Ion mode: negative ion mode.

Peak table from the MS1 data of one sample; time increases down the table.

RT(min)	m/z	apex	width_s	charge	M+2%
9.06	127.999	2.1e5	27	-	-
9.06	238.979	1.8e5	14	-	-
9.06	232.984	1.8e5	9	-	-
9.06	212.021	1.4e5	22	-	-
9.06	115.040	1.2e5	24	-	-
9.06	345.028	1.2e5	18	-	-
9.06	130.999	1.1e5	22	-	-
9.06	461.075	1.0e5	13	-	-
9.06	363.057	8.8e4	10	-	-
9.06	408.048	8.6e4	10	-	-
9.06	129.039	7.7e4	6	-	-
9.06	377.054	6.6e4	6	-	-
9.06	249.062	5.9e4	4	-	-
9.06	495.081	5.9e4	4	-	-
9.06	344.033	5.4e4	6	-	-
9.06	343.029	5.3e4	9	-	-
9.06	191.089	5.2e4	9	-	-
9.06	223.046	5.0e4	4	-	-
9.06	372.040	4.6e4	6	-	-
9.06	333.028	4.3e4	7	-	-
9.06	410.048	3.8e4	10	-	-
9.07	397.026	5.3e4	6	-	-
9.08	348.063	4.6e5	11	-	-
9.08	339.058	4.4e5	7	1	-
9.08	116.983	3.3e5	34	-	-
9.08	193.024	1.4e5	27	-	-
9.08	118.999	1.2e5	10	-	-
9.08	233.067	1.1e5	23	-	-
9.08	199.171	1.0e5	21	-	-
9.08	235.046	9.5e4	19	-	-
9.08	331.048	9.1e4	4	-	-
9.08	698.084	9.0e4	9	-	-
9.08	230.986	8.3e4	7	-	-
9.08	251.078	7.8e4	10	-	-
9.08	234.981	7.7e4	4	-	-
9.08	406.045	6.9e4	10	-	-
9.08	436.082	6.0e4	9	-	-
9.08	445.044	5.5e4	6	-	-
9.08	278.003	5.2e4	4	-	-
9.08	382.551	4.9e4	7	-	-
9.08	426.058	4.7e4	3	-	-
9.08	411.079	4.7e4	4	-	-
9.08	471.100	4.6e4	9	-	-
9.08	407.029	4.5e4	12	-	-
9.08	402.049	4.1e4	7	-	-
9.08	573.057	3.9e4	7	-	-
9.10	389.035	1.6e5	7	-	-
9.10	347.027	1.3e5	19	1	-
9.10	320.076	6.6e4	7	-	-
9.10	409.010	4.6e4	10	-	-
9.10	405.049	4.0e4	10	-	-
9.10	448.079	3.9e4	7	-	-
9.10	662.105	5.5e5	12	1	11
9.10	145.062	5.4e5	7	-	-
9.10	201.022	5.4e5	7	-	-
9.10	392.053	5.0e5	6	-	-
9.10	255.233	4.1e5	27	-	-
9.10	390.050	2.9e5	7	1	-
9.10	278.999	2.5e5	6	-	-
9.10	210.034	2.3e5	15	-	-
9.10	379.070	1.8e5	7	-	-
9.10	389.054	1.8e5	8	-	-
9.10	74.025	1.8e5	33	-	-
9.10	382.066	1.7e5	21	-	-
9.10	366.041	1.5e5	6	-	-
9.10	479.086	1.1e5	9	-	-
9.10	295.068	1.0e5	4	-	-
9.10	360.028	9.1e4	4	-	-
9.10	407.045	9.0e4	7	-	-
9.10	429.049	8.8e4	7	-	-
9.10	348.051	8.5e4	10	-	-
9.10	335.009	7.9e4	6	-	-
9.10	390.999	6.9e4	9	-	-
9.10	276.086	6.8e4	6	-	-
9.10	329.033	6.4e4	6	-	-
9.10	421.064	6.0e4	9	1	-
9.10	430.998	5.5e4	4	-	-
9.12	361.023	3.6e5	7	1	-
9.12	540.054	3.5e5	10	1	9
9.12	369.058	2.9e5	9	1	-
9.12	327.034	1.1e5	9	-	-
9.12	391.069	6.1e4	15	-	-
9.12	445.080	5.0e4	7	-	-
9.12	551.071	4.7e4	7	-	-
9.12	373.058	4.3e4	7	-	-
9.12	367.029	3.9e4	6	-	-
9.12	367.077	3.8e4	7	-	-
9.13	449.075	2.9e5	10	1	-
9.13	119.035	2.5e5	27	-	-
9.13	522.089	1.8e5	9	1	-
9.13	98.025	1.8e5	28	-	-
9.13	349.043	1.7e5	7	-	-
9.13	124.008	1.6e5	7	-	-
9.13	392.037	1.6e5	16	-	-
9.13	283.265	1.0e5	10	-	-
9.15	300.040	4.8e4	13	-	-
9.15	489.071	4.4e4	9	-	-
9.15	619.100	4.2e4	9	-	-
9.15	357.028	2.3e5	8	-	-
9.15	321.081	2.2e5	6	-	-
